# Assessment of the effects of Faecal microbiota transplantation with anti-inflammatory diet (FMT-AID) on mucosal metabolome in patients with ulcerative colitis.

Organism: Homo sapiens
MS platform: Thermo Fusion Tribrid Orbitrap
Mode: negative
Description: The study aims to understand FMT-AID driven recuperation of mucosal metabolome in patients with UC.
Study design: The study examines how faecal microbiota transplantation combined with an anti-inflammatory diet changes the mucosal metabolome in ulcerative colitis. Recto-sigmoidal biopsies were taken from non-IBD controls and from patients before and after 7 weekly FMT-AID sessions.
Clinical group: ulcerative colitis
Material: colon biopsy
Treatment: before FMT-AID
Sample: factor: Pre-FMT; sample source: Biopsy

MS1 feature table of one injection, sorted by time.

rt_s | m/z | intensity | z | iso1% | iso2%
129 | 203.9461 | 1.7e4 | - | - | -
129 | 212.9807 | 1.6e4 | - | - | -
129 | 247.0937 | 1.5e4 | - | - | -
129 | 269.0241 | 1.3e4 | - | - | -
129 | 233.9469 | 1.2e4 | - | - | -
129 | 221.0780 | 8.1e3 | - | - | -
129 | 376.0864 | 7.1e3 | - | - | -
129 | 284.9913 | 7.0e3 | - | - | -
129 | 115.0170 | 6.6e3 | - | - | -
131 | 161.0091 | 2.3e4 | - | - | -
131 | 226.9276 | 1.6e4 | - | - | -
131 | 268.9594 | 1.1e4 | - | - | -
131 | 234.9531 | 1.1e4 | - | - | -
131 | 255.0123 | 9.9e3 | - | - | -
131 | 98.9489 | 9.3e3 | - | - | -
131 | 211.0976 | 8.0e3 | - | - | -
131 | 252.9968 | 7.8e3 | - | - | -
131 | 234.9626 | 7.7e3 | - | - | -
131 | 236.9783 | 6.9e3 | - | - | -
131 | 142.9289 | 5.6e3 | - | - | -
132 | 73.0293 | 4.9e4 | - | - | -
132 | 185.0067 | 4.1e4 | - | - | -
132 | 118.0225 | 4.0e4 | - | - | -
132 | 361.0891 | 2.9e4 | - | - | -
132 | 206.9888 | 1.9e4 | - | - | -
132 | 277.9368 | 1.5e4 | - | - | -
132 | 448.0769 | 1.4e4 | - | - | -
132 | 236.9687 | 8.0e3 | - | - | -
132 | 216.9445 | 7.4e3 | - | - | -
132 | 112.0039 | 6.4e3 | - | - | -
134 | 71.0136 | 9.4e4 | - | - | -
134 | 359.0734 | 7.3e4 | 1 | 13 | -
134 | 188.0564 | 4.9e4 | - | - | -
134 | 244.9617 | 4.2e4 | - | - | -
134 | 90.9939 | 3.9e4 | - | - | -
134 | 250.9787 | 2.1e4 | - | - | -
134 | 200.9718 | 1.9e4 | - | - | -
134 | 352.1135 | 1.7e4 | - | - | -
134 | 199.9813 | 1.6e4 | - | - | -
134 | 231.0148 | 1.5e4 | - | - | -
134 | 383.0847 | 1.5e4 | - | - | -
134 | 249.0032 | 1.1e4 | - | - | -
134 | 419.1003 | 8.8e3 | - | - | -
134 | 201.9970 | 8.8e3 | - | - | -
134 | 252.9164 | 8.2e3 | - | - | -
134 | 119.0234 | 7.7e3 | - | - | -
134 | 199.0976 | 6.4e3 | - | - | -
136 | 219.0136 | 7.1e4 | - | - | -
136 | 152.0231 | 2.9e4 | - | - | -
136 | 280.0690 | 1.6e4 | - | - | -
136 | 128.0380 | 1.1e4 | - | - | -
136 | 150.0182 | 9.9e3 | - | - | -
136 | 270.9757 | 8.1e3 | - | - | -
136 | 102.9334 | 7.2e3 | - | - | -
138 | 214.0218 | 6.8e4 | - | - | -
138 | 395.0959 | 2.5e4 | - | - | -
138 | 204.0336 | 2.5e4 | - | - | -
138 | 280.9842 | 1.9e4 | - | - | -
138 | 151.0230 | 1.7e4 | - | - | -
138 | 236.0039 | 1.3e4 | - | - | -
138 | 88.0039 | 1.3e4 | - | - | -
138 | 287.0011 | 1.2e4 | - | - | -
138 | 108.0201 | 1.1e4 | - | - | -
138 | 289.0193 | 1.0e4 | - | - | -
138 | 151.0463 | 9.3e3 | - | - | -
138 | 342.9973 | 8.6e3 | - | - | -
138 | 267.0374 | 8.4e3 | - | - | -
138 | 177.0209 | 7.6e3 | - | - | -
138 | 139.0399 | 5.5e3 | - | - | -
139 | 396.1163 | 2.1e4 | - | - | -
139 | 144.0301 | 1.5e4 | - | - | -
139 | 158.0142 | 8.1e3 | - | - | -
139 | 345.0802 | 7.7e3 | - | - | -
139 | 448.0864 | 7.0e3 | - | - | -
139 | 113.9261 | 6.6e3 | - | - | -
141 | 173.5386 | 3.6e4 | - | - | -
141 | 124.9912 | 1.4e4 | - | - | -
141 | 273.0731 | 9.9e3 | - | - | -
141 | 449.0265 | 9.5e3 | - | - | -
143 | 418.0972 | 6.0e4 | - | - | -
143 | 191.9463 | 3.2e4 | - | - | -
143 | 329.0853 | 2.8e4 | - | - | -
143 | 148.0073 | 1.6e4 | - | - | -
143 | 480.0674 | 1.1e4 | - | - | -
143 | 284.0257 | 9.1e3 | - | - | -
143 | 188.8876 | 9.0e3 | - | - | -
145 | 289.0766 | 8.4e3 | - | - | -
145 | 90.9971 | 8.3e3 | - | - | -
145 | 98.9390 | 7.7e3 | - | - | -
145 | 97.9593 | 5.8e3 | - | - | -
147 | 91.0128 | 4.1e4 | - | - | -
147 | 166.0145 | 2.4e4 | - | - | -
147 | 383.1226 | 1.6e4 | - | - | -
147 | 370.9966 | 1.3e4 | - | - | -
147 | 360.1527 | 1.3e4 | - | - | -
147 | 175.0247 | 1.0e4 | - | - | -
147 | 98.9642 | 9.0e3 | - | - | -
147 | 116.9421 | 8.7e3 | - | - | -
147 | 352.0513 | 8.4e3 | - | - | -
147 | 300.0256 | 8.3e3 | - | - | -
147 | 266.0897 | 7.9e3 | - | - | -
147 | 267.1206 | 7.6e3 | - | - | -
147 | 468.0453 | 7.1e3 | - | - | -
148 | 180.0666 | 9.5e4 | - | - | -
148 | 316.0416 | 3.8e4 | - | - | -
148 | 310.0247 | 2.7e4 | - | - | -
148 | 324.9890 | 1.9e4 | - | - | -
148 | 196.9854 | 1.8e4 | - | - | -
148 | 204.9667 | 1.4e4 | - | - | -
148 | 378.0121 | 1.3e4 | - | - | -
148 | 327.9972 | 1.0e4 | - | - | -
148 | 106.0225 | 6.6e3 | - | - | -
148 | 155.0349 | 6.4e3 | - | - | -
148 | 579.0273 | 6.0e3 | - | - | -
150 | 88.0402 | 3.5e4 | - | - | -
150 | 165.0403 | 8.8e3 | - | - | -
150 | 260.0090 | 8.5e3 | - | - | -
150 | 390.9815 | 6.5e3 | - | - | -
152 | 198.0384 | 2.8e4 | - | - | -
152 | 173.0067 | 1.9e4 | - | - | -
152 | 189.0213 | 1.3e4 | - | - | -
152 | 576.1057 | 9.8e3 | - | - | -
152 | 259.9339 | 9.6e3 | - | - | -
152 | 387.0326 | 8.3e3 | - | - | -
152 | 96.9613 | 5.9e3 | - | - | -
154 | 554.1235 | 4.9e4 | 1 | 29 | -
154 | 511.1433 | 4.6e4 | 1 | 21 | -
154 | 333.0942 | 4.5e4 | 1 | 16 | -
154 | 374.1207 | 3.8e4 | - | - | -
154 | 299.1349 | 1.4e4 | - | - | -
154 | 289.1205 | 1.3e4 | - | - | -
154 | 437.9673 | 1.3e4 | - | - | -
154 | 243.1029 | 1.1e4 | - | - | -
154 | 325.0442 | 1.1e4 | - | - | -
154 | 486.0844 | 9.3e3 | - | - | -
155 | 341.0299 | 8.0e4 | 1 | 9 | -
155 | 360.9983 | 7.7e4 | - | - | -
155 | 387.9849 | 6.8e4 | - | - | -
155 | 319.0784 | 5.7e4 | 1 | 11 | -
155 | 357.0554 | 5.6e4 | 1 | 11 | -
155 | 341.0392 | 5.4e4 | - | - | -
155 | 379.0373 | 5.3e4 | - | - | -
155 | 280.0424 | 4.6e4 | - | - | -
155 | 304.0413 | 2.1e4 | - | - | -
155 | 455.9723 | 1.9e4 | - | - | -
155 | 110.0246 | 1.9e4 | - | - | -
155 | 290.0651 | 1.7e4 | - | - | -
155 | 276.0177 | 1.5e4 | - | - | -
155 | 200.0564 | 1.4e4 | - | - | -
155 | 244.0595 | 1.3e4 | - | - | -
155 | 594.1792 | 1.0e4 | - | - | -
155 | 331.0785 | 1.0e4 | - | - | -
155 | 342.9875 | 1.0e4 | - | - | -
155 | 373.0204 | 1.0e4 | - | - | -
155 | 100.0402 | 8.5e3 | - | - | -
155 | 333.0320 | 8.2e3 | - | - | -
155 | 248.9096 | 8.2e3 | - | - | -
155 | 112.9877 | 7.6e3 | - | - | -
155 | 526.1542 | 7.1e3 | - | - | -
155 | 159.0298 | 6.0e3 | - | - | -
155 | 146.0457 | 5.7e3 | - | - | -
157 | 88.9879 | 7.5e4 | - | - | -
157 | 269.0589 | 1.5e4 | - | - | -
157 | 473.0742 | 1.5e4 | - | - | -
157 | 126.0195 | 1.2e4 | - | - | -
157 | 234.9774 | 8.6e3 | - | - | -
157 | 260.0453 | 8.5e3 | - | - | -
157 | 406.1046 | 7.4e3 | - | - | -
157 | 243.0689 | 6.7e3 | - | - | -
157 | 231.0201 | 6.4e3 | - | - | -
159 | 164.9474 | 6.3e4 | - | - | -
159 | 275.0101 | 4.8e4 | - | - | -
159 | 321.0154 | 3.9e4 | - | - | -
159 | 389.0030 | 1.3e4 | - | - | -
159 | 161.8939 | 8.3e3 | - | - | -
161 | 278.0182 | 1.7e4 | - | - | -
161 | 219.0776 | 1.4e4 | - | - | -
161 | 267.0809 | 8.2e3 | - | - | -
161 | 326.9720 | 8.1e3 | - | - | -
161 | 160.0662 | 8.0e3 | - | - | -
161 | 187.8888 | 7.1e3 | - | - | -
161 | 89.0338 | 6.1e3 | - | - | -
163 | 72.9929 | 4.7e4 | - | - | -
163 | 90.9942 | 4.4e4 | - | - | -
163 | 151.0226 | 1.8e4 | - | - | -
163 | 142.9137 | 1.2e4 | - | - | -
163 | 232.9446 | 1.2e4 | - | - | -
163 | 177.0208 | 8.9e3 | - | - | -
163 | 196.9411 | 8.6e3 | - | - | -
163 | 178.8804 | 7.2e3 | - | - | -
163 | 316.8874 | 6.9e3 | - | - | -
163 | 112.9724 | 6.7e3 | - | - | -
164 | 226.9181 | 3.6e4 | - | - | -
164 | 184.9857 | 1.5e4 | - | - | -
164 | 91.0140 | 1.5e4 | - | - | -
164 | 422.0877 | 1.4e4 | - | - | -
164 | 127.0035 | 5.2e3 | - | - | -
166 | 157.9008 | 3.2e4 | - | - | -
166 | 142.9532 | 8.4e3 | - | - | -
166 | 163.8973 | 8.4e3 | - | - | -
